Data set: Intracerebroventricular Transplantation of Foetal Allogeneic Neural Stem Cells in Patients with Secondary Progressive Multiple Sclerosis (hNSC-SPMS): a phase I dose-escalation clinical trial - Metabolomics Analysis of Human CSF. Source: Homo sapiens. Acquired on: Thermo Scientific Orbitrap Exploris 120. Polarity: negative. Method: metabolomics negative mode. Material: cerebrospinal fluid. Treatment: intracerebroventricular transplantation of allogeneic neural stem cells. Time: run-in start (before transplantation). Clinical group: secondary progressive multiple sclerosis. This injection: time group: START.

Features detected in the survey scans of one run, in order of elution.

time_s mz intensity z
161 351.0522 9.4e4 -
161 410.9954 9.1e4 -
161 549.2900 8.4e4 -
161 134.0472 8.1e4 -
161 147.0187 7.1e4 -
161 239.0776 1.4e6 1
161 731.0665 8.8e5 1
161 227.2017 8.7e5 -
161 659.0269 6.0e5 1
161 315.0930 5.5e5 -
161 127.0013 4.4e5 -
161 275.0545 3.1e5 -
161 119.9470 2.9e5 -
161 94.9807 2.8e5 -
161 785.0535 2.7e5 -
161 787.0508 2.5e5 1
161 129.0557 2.4e5 -
161 786.0534 2.2e5 -
161 172.9579 2.1e5 -
161 240.0771 2.0e5 -
161 161.9136 2.0e5 -
161 469.2833 1.8e5 -
161 408.2689 1.6e5 -
161 115.0037 1.6e5 -
161 655.0684 1.5e5 -
161 171.1391 1.5e5 -
161 323.1895 1.4e5 -
161 277.0513 1.4e5 -
161 846.6190 1.3e5 -
161 575.0879 1.3e5 -
161 433.0419 1.2e5 -
161 403.2887 1.2e5 -
161 179.0350 1.1e5 -
161 383.1564 1.1e5 -
161 354.1048 1.1e5 -
161 131.0350 9.2e4 -
161 173.0456 8.6e4 -
161 257.1758 8.5e4 -
161 215.0328 8.4e4 -
161 112.9993 8.2e4 -
161 221.0669 8.2e4 -
161 654.0713 7.7e4 -
161 521.1371 4.4e5 1
161 99.9257 3.4e5 -
161 101.0244 2.4e5 -
161 149.0608 1.8e5 -
161 163.0401 1.8e5 -
161 391.1255 1.8e5 -
161 115.0401 1.6e5 -
161 365.0882 1.5e5 -
161 392.3172 1.5e5 -
161 277.1842 1.3e5 -
161 156.9909 1.2e5 -
161 241.2173 1.2e5 -
161 159.0663 1.1e5 -
161 474.3877 9.8e4 -
161 168.9894 8.9e4 -
161 509.2609 8.5e4 -
161 612.3863 7.3e4 -
161 551.3626 6.9e4 -
161 431.0871 6.6e5 1
161 327.1802 1.1e5 -
161 657.0480 9.7e4 -
161 830.5914 8.4e4 -
161 806.1091 7.2e4 -
162 221.1215 4.8e5 -
162 587.1066 2.4e5 -
162 315.0579 2.4e5 -
162 825.1123 2.0e5 1
162 512.3612 1.6e5 -
162 293.1792 1.6e5 -
162 507.0306 1.5e5 -
162 590.0863 1.3e5 -
162 591.0828 9.8e4 -
162 113.9890 7.8e4 -
162 285.0652 7.7e4 -
162 957.1507 7.7e4 -
162 71.0139 6.6e4 -
162 300.0256 1.2e6 -
162 372.0646 9.9e5 -
162 373.0627 8.0e5 1
162 389.0765 5.9e5 1
162 65.0145 4.1e5 -
162 463.0590 3.6e5 -
162 501.0863 3.1e5 -
162 524.1116 2.7e5 -
162 167.0201 2.6e5 -
162 589.0856 1.3e5 -
162 217.8540 1.3e5 -
162 302.0228 1.1e5 -
162 282.9949 1.0e5 -
162 585.1274 9.8e4 -
162 885.1121 8.4e4 -
162 110.9757 7.7e4 -
162 491.0541 7.4e4 -
162 821.1165 1.2e6 1
162 431.0327 3.8e5 1
162 649.0887 1.7e5 -
162 647.1096 1.6e5 -
162 214.8592 7.0e4 -
